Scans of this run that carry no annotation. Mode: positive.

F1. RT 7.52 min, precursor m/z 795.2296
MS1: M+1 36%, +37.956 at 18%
main peaks:
184.080
other peaks:
184.872 185.050 189.941 201.976 205.100 207.083 213.180 216.112 229.752 264.966 308.109 337.946 350.766 560.235 601.363 658.385 777.110

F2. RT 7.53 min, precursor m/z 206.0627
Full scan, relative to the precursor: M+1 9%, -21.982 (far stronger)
main peaks:
71.076 84.046 86.100 98.988 104.110 146.991 150.078
other peaks:
43.020 48.979 54.017 56.054 56.955 58.052 68.081 82.998 122.961 124.028 146.081

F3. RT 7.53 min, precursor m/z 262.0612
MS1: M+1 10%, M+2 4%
main peaks:
86.098 184.973
other peaks:
56.050 60.081 71.074 158.955 166.069 166.961 202.986 244.048 262.062

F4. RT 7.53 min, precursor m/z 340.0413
main peaks:
86.099 184.973 262.953
other peaks:
60.085 71.075 131.049 158.956 166.065 166.964 182.089 184.078 185.078 202.986 236.937 244.053 262.060 280.958 322.038

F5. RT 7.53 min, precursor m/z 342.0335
main peaks:
86.096 97.029 244.048 264.955
other peaks:
69.037 82.048 104.114 113.030 120.125 123.945 127.050 151.977 184.973 262.962 282.061 301.028 305.996 324.028

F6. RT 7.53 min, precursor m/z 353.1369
main peaks:
184.080
other peaks:
43.966 52.925 60.086 71.074 86.098 97.030 98.983 107.969 125.002 136.053 152.052 153.064 162.133 185.042 185.235 185.884 244.050

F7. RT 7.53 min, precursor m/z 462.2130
main peaks:
184.082 341.033 347.178 462.212
other peaks:
42.910 73.052 103.024 106.916 112.073 127.039 142.028 145.074 147.071 214.135 231.100 232.159 308.099 429.099

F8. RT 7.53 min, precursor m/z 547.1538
main peaks:
184.076
other peaks:
43.950 93.963 117.039 118.045 142.033 143.031 170.159 201.082 212.028 228.165 229.124 264.194 310.108 315.214 347.186 462.218 511.793

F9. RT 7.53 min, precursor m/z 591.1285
main peaks:
82.906 184.078 244.057 250.108 338.246 438.062 450.047 456.077 591.130
other peaks:
104.104 162.026 261.789 296.962 298.697 328.157 342.033 343.191 437.850

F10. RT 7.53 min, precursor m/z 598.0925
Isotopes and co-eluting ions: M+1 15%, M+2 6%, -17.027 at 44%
main peaks:
97.031 405.027
other peaks:
176.999 209.063 227.073 274.983 292.992 307.041

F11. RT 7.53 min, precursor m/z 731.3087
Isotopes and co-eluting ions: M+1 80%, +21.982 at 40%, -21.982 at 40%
main peaks:
97.030 274.983 405.027
other peaks:
69.035 113.034 128.873 176.995 184.078 204.098 209.061 227.069 260.123 292.990 307.041 357.192 385.252 673.906 731.306

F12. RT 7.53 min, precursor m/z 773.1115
main peaks:
41.935 70.068 136.061 139.915 141.098 232.099 283.028 302.847 309.279 348.932 368.761 377.415 407.069 410.034 483.996 508.010 622.078 773.123

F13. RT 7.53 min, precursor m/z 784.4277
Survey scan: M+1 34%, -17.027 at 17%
main peaks:
578.277 637.913 784.434
other peaks:
70.064 86.096 101.059 108.948 184.082 204.812 211.198 236.258 245.141 270.189 295.142 374.961 448.906 459.556 491.978

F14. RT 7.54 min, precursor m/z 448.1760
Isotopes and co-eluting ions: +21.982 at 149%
main peaks:
69.032 80.064 84.050 102.059 121.913 130.057 144.068 154.055 172.066 184.078 213.090 233.029 241.091 253.075 259.102 283.977 333.043
other peaks:
141.842

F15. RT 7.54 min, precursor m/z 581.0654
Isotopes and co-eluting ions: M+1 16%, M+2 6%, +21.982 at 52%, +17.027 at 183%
main peaks:
97.031
other peaks:
113.037 177.003 184.076 209.065 225.093 227.080 253.920 274.978 285.138 292.992 307.046 325.064 387.028 396.819 399.278 405.024 456.234

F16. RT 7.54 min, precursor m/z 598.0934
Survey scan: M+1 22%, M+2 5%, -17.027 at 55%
main peaks:
97.031 405.024
other peaks:
177.001 209.063 227.073 274.983 292.994 307.046

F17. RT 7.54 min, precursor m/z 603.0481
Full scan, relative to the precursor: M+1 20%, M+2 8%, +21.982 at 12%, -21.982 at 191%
main peaks:
427.008
other peaks:
97.030 200.937 249.057 296.965 314.977 329.031 347.042 384.004 405.027

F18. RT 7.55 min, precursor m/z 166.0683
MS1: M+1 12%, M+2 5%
main peaks:
44.018 45.040 47.911 58.068 71.076 75.027 77.025 80.973 84.002 86.100 87.047 94.980 107.077 112.003 120.085 121.094 149.064 150.105

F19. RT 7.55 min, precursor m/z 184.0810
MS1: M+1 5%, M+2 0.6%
main peaks:
71.075 86.099 98.988 125.004
other peaks:
45.035 56.051 60.083 80.976 104.111 166.069 184.080

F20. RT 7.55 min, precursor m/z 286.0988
main peaks:
71.075 86.100 98.988 125.004
other peaks:
45.034 56.051 58.066 59.075 60.082 80.976 104.110 166.072 184.080 209.007 268.084

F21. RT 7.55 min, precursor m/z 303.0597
main peaks:
81.021 86.098 98.988 109.058 139.041 151.042 165.967 169.054 175.166 176.988 178.023 184.967 201.110 207.755 209.007 218.937 256.716 260.318

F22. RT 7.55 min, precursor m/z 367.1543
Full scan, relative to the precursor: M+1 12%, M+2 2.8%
main peaks:
104.110 184.080
other peaks:
60.082 86.099 125.000 198.094

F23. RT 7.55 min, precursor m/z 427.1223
main peaks:
104.108 184.080 244.046
other peaks:
60.086 72.082 86.098 97.033 125.007 130.049 137.067 177.040 198.100 200.937 298.063 350.033 368.049 409.113 427.118

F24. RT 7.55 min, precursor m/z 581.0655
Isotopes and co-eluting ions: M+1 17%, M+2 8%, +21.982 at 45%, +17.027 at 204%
main peaks:
97.030
other peaks:
136.041 176.999 178.950 184.066 186.043 211.029 227.073 244.050 274.988 293.002 307.042 325.056 350.043 368.046 405.030 415.726 454.392

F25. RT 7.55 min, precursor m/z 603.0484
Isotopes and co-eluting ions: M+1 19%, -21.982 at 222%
main peaks:
427.011
other peaks:
200.935 249.060 296.965 314.980 329.023 347.039 383.998

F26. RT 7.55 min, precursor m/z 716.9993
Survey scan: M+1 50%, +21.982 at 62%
main peaks:
427.005 442.970 619.015
other peaks:
49.930 72.045 80.021 99.036 200.943 249.057 274.985 286.015 296.975 329.023 347.036 425.705 520.885 540.961 656.979

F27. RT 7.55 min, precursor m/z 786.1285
main peaks:
184.078
other peaks:
60.084 86.099 93.072 107.883 125.007 136.857 142.929 189.204 206.057 243.267 286.041 382.090 442.985 510.840 530.099 610.086 619.015

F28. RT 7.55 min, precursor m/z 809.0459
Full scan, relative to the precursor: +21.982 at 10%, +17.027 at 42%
main peaks:
97.031 405.024 484.998 809.048
other peaks:
72.080 109.942 184.080 227.067 229.196 274.988 292.999 307.051 325.069 372.959 387.031 501.044 552.102 711.040

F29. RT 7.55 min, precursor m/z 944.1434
main peaks:
364.077 405.027 768.114
other peaks:
97.026 152.061 272.017 274.985 293.006 307.061 342.400 364.265 371.004 412.075 481.939 485.005 603.063 688.136 809.048

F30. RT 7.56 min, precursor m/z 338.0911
main peaks:
86.099 104.110
other peaks:
71.012 98.989 101.064 110.075 111.047 124.083 125.007 126.114 138.009 155.019 159.075 166.067 181.032 184.083 258.130 320.086

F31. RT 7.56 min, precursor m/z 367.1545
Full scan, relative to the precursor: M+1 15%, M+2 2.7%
main peaks:
184.080
other peaks:
60.083 86.098 104.111 125.004

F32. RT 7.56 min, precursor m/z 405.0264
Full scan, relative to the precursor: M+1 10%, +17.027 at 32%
main peaks:
97.031 184.082
other peaks:
41.039 69.034 104.108 113.037 176.999 178.960 227.078

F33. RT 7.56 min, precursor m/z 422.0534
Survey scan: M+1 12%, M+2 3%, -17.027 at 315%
main peaks:
97.031
other peaks:
113.037 176.999 227.078

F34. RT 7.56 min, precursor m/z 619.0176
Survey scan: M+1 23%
main peaks:
97.031 442.982
other peaks:
100.038 113.039 177.006 216.908 227.082 274.981 312.933 328.937 330.940 344.989 363.005 375.675 399.966 460.983 600.984 619.015

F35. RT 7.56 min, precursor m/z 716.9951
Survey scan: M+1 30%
main peaks:
442.979 619.019
other peaks:
160.963 184.087 207.079 216.904 217.094 247.280 312.943 344.992 363.027 367.122 392.937 411.433 460.983 470.933 540.967 656.972

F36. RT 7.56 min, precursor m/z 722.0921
main peaks:
142.031 546.042
other peaks:
44.050 97.030 221.994 318.068 405.021 442.979 466.084 548.614 619.005

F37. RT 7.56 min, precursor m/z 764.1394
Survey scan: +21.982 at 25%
main peaks:
184.080
other peaks:
86.102 142.030 546.049

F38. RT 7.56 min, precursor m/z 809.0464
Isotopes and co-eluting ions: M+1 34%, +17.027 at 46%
main peaks:
97.030 184.080 405.024 484.983 809.052
other peaks:
227.073 274.976 292.987 307.046 325.066 421.078 484.064 501.043 518.780 552.092 553.099 678.986 697.023

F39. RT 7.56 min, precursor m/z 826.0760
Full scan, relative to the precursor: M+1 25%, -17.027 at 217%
main peaks:
97.029 405.033 484.989 809.052
other peaks:
69.037 72.083 177.001 209.069 227.073 274.985 292.990 307.034 428.022 501.062 556.254 679.019 697.001 711.074

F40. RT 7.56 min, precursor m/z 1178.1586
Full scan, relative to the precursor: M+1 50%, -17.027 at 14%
main peaks:
729.085 809.048 985.071
other peaks:
97.033 117.152 167.172 184.076 274.978 292.953 307.037 344.911 405.035 484.995 581.055 598.076 649.093 905.117 1161.165

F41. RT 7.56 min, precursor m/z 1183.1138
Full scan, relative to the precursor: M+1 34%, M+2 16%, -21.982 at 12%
main peaks:
427.017 603.046 751.068 779.094 809.076 831.025 927.109 1007.080 1183.110
other peaks:
59.966 95.880 97.019 189.192 194.859 671.059 729.089 985.089 1008.079

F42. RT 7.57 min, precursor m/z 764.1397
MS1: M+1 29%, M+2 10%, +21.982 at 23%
main peaks:
184.080
other peaks:
86.099 125.004

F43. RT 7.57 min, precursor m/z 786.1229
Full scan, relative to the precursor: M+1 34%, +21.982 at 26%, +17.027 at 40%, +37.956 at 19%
main peaks:
184.080
other peaks:
86.098 206.061 530.115 610.069 786.123

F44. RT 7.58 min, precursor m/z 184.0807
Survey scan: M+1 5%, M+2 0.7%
main peaks:
71.075 86.099 98.988 125.005
other peaks:
45.035 56.051 58.066 60.083 80.976 104.111 166.069 184.082

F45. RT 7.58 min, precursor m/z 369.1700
main peaks:
71.075 86.099 98.988 125.004 184.078 186.083
other peaks:
45.035 56.051 58.066 60.083 80.978 104.110 105.116 106.111 166.067 185.082

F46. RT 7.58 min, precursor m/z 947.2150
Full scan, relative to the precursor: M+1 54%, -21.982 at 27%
main peaks:
367.152
other peaks:
104.113 148.062 184.076 185.080 186.093 366.024 399.758 436.951 477.105 483.227 501.255 625.037 626.032 806.081 864.487

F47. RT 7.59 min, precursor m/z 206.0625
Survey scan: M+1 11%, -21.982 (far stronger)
main peaks:
71.076 86.099
other peaks:
42.034 43.044 48.935 50.047 56.054 58.066 60.084 67.000 70.070 74.103 79.908 83.003 84.081 104.110 146.986 150.067

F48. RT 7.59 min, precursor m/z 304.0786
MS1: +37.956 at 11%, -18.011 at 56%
main peaks:
86.099 125.002 184.082
other peaks:
56.053 60.083 69.070 71.074 84.043 85.029 98.986 130.053 146.983 166.056 176.041 194.046 206.063 209.009 212.067

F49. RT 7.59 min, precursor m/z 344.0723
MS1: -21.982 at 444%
main peaks:
98.985 152.035 170.048 184.078 215.025 344.071
other peaks:
86.099 89.062 124.039 125.007 126.046 146.991 175.000 197.014 206.055 224.961 240.051 327.094

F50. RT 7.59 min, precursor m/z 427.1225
main peaks:
244.046 350.038 368.049
other peaks:
72.082 86.098 104.108 130.057 177.040 184.085 184.969 198.098 231.049 235.029 298.063 338.037 409.110 427.122

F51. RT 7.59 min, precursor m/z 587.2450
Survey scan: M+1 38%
main peaks:
180.094
other peaks:
206.063 244.046 350.041 368.041 551.105

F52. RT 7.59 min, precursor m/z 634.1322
main peaks:
180.094 184.082 443.083 572.140 634.139
other peaks:
183.946 185.076 188.121 206.073 313.040 330.082 330.258 362.058 497.107 509.104 528.140 554.125 573.122

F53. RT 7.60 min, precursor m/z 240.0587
main peaks:
44.038 45.034 46.071 56.054 59.979 86.100 89.047 92.036 93.011 118.929 120.952 124.114 137.891 138.099 160.045 161.965 162.920 166.130

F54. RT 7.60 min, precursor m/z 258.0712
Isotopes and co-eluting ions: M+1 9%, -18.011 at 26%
main peaks:
86.098 98.981 104.110 125.002
other peaks:
45.036 60.084 71.074 80.976 84.043 85.029 110.079 115.061 155.033 166.063 180.973 184.083 187.149 196.176

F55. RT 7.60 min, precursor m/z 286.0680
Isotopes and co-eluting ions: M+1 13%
main peaks:
71.074 86.096 104.112 184.975 209.011 268.084
other peaks:
58.066 60.083 70.066 77.040 85.017 98.978 124.950 146.988 158.956 182.994 194.052 227.035

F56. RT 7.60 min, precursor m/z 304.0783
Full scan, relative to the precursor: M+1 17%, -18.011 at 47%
main peaks:
86.099 125.002 184.080
other peaks:
56.052 60.084 71.076 84.046 85.030 91.056 98.985 102.055 146.986 166.054 176.041 194.050 206.061 209.009 212.061

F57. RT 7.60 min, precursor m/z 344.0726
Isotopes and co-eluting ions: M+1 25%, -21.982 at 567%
main peaks:
152.036 170.048 184.076 215.020 344.069
other peaks:
57.019 60.085 86.104 98.990 124.039 125.005 146.991 169.017 197.017 206.067 240.056 284.062 327.089

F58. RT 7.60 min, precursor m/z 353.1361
main peaks:
184.076
other peaks:
60.082 71.074 86.096 98.985 104.877 125.007 129.081 152.054 162.096 170.055 184.822 209.973 215.023 225.931 227.129 230.152 293.014

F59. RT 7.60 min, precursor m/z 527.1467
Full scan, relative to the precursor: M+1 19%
main peaks:
206.063
other peaks:
146.986 184.082

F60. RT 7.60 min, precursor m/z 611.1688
main peaks:
177.040 184.080 206.065 421.104
other peaks:
86.096 146.988 211.074 221.099 231.057 243.057 271.026 287.040 306.082 318.080 355.086 356.082 475.114 550.152

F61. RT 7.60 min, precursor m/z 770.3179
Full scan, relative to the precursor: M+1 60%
main peaks:
184.078 363.169 770.308
other peaks:
120.091 142.031 163.176 170.075 196.019 206.061 224.194 261.142 367.168 421.090 449.099 512.089 672.148 719.316 734.175

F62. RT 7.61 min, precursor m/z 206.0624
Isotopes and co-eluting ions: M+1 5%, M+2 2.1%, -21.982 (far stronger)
main peaks:
71.075 86.099 146.986
other peaks:
56.050 58.039 60.084 70.066 81.908 98.989 104.117 105.957 111.006 124.034 125.037 133.051 150.072 163.022 166.052

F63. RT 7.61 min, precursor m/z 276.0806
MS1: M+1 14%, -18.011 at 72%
main peaks:
56.051 71.076 82.999 84.046 85.027 86.102 97.027 98.042 98.981 102.056 102.976 111.010 112.025 136.934 138.025 152.043 216.902 234.914

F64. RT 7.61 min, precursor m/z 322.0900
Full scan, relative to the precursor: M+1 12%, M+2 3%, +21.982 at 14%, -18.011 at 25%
main peaks:
84.047 102.058 130.053 156.034 166.054 194.052 212.063
other peaks:
56.051 85.032 129.022 138.022 152.040 174.048 176.039 180.037 184.064 222.047 240.058

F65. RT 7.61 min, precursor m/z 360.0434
main peaks:
84.046 130.052 156.034 166.058 194.052 212.065 222.051
other peaks:
85.029 102.062 140.007 152.040 168.007 174.046 176.046 180.029 184.061 226.043 240.060

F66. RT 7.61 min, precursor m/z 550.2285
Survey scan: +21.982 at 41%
main peaks:
104.110 184.082 367.151 421.096
other peaks:
130.052 136.043 177.038 198.100 211.027 231.057 243.055 245.066 271.031 275.023 287.185 306.077 318.063 475.111

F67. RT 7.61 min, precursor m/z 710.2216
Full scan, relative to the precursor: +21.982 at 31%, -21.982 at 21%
main peaks:
389.138
other peaks:
44.935 104.111 162.180 165.081 165.880 166.863 184.083 194.056 206.065 330.059 332.720 345.138 367.149 450.032 479.471 692.415 710.227

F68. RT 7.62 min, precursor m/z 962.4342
main peaks:
962.425
other peaks:
104.111 200.986 204.094 206.024 236.757 252.083 252.319 252.744 255.055 265.198 366.148 367.154 389.146 435.228 528.214 638.321 800.393

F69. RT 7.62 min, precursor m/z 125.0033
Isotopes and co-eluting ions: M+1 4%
main peaks:
42.034 43.038 45.035 80.976 98.986
other peaks:
46.995 48.915 49.906 51.071 55.005 62.965 69.051 80.055 95.063 96.069 109.079 110.098 125.002

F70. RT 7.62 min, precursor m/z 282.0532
main peaks:
86.096 104.107 162.952 184.082
other peaks:
56.991 60.086 73.029 74.066 102.059 118.925 120.069 125.008 138.966 144.074 161.967 166.062 180.966 282.055

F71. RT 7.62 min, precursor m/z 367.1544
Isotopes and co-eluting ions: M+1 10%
main peaks:
104.110 184.080
other peaks:
60.082 86.098 125.002

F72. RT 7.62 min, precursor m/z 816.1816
main peaks:
184.080
other peaks:
86.099 104.111 367.149

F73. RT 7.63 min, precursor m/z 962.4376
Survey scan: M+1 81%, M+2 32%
main peaks:
962.435
other peaks:
138.062 204.103 366.151 367.146 399.197 435.228 445.405 468.113 528.221 654.673 690.571 731.322 780.197 800.349 816.420 944.396 959.424

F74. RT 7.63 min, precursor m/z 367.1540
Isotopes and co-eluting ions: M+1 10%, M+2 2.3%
main peaks:
104.111 184.080
other peaks:
86.099 125.004

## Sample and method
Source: Homo sapiens
Instrument: ABI Sciex 6600 TripleTOF
Preparation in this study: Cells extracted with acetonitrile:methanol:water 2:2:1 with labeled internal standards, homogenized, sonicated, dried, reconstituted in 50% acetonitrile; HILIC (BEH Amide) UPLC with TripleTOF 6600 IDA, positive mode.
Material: breast cancer cells
Strain: MCF-7
Genotype: YEATS6 knockdown
Sample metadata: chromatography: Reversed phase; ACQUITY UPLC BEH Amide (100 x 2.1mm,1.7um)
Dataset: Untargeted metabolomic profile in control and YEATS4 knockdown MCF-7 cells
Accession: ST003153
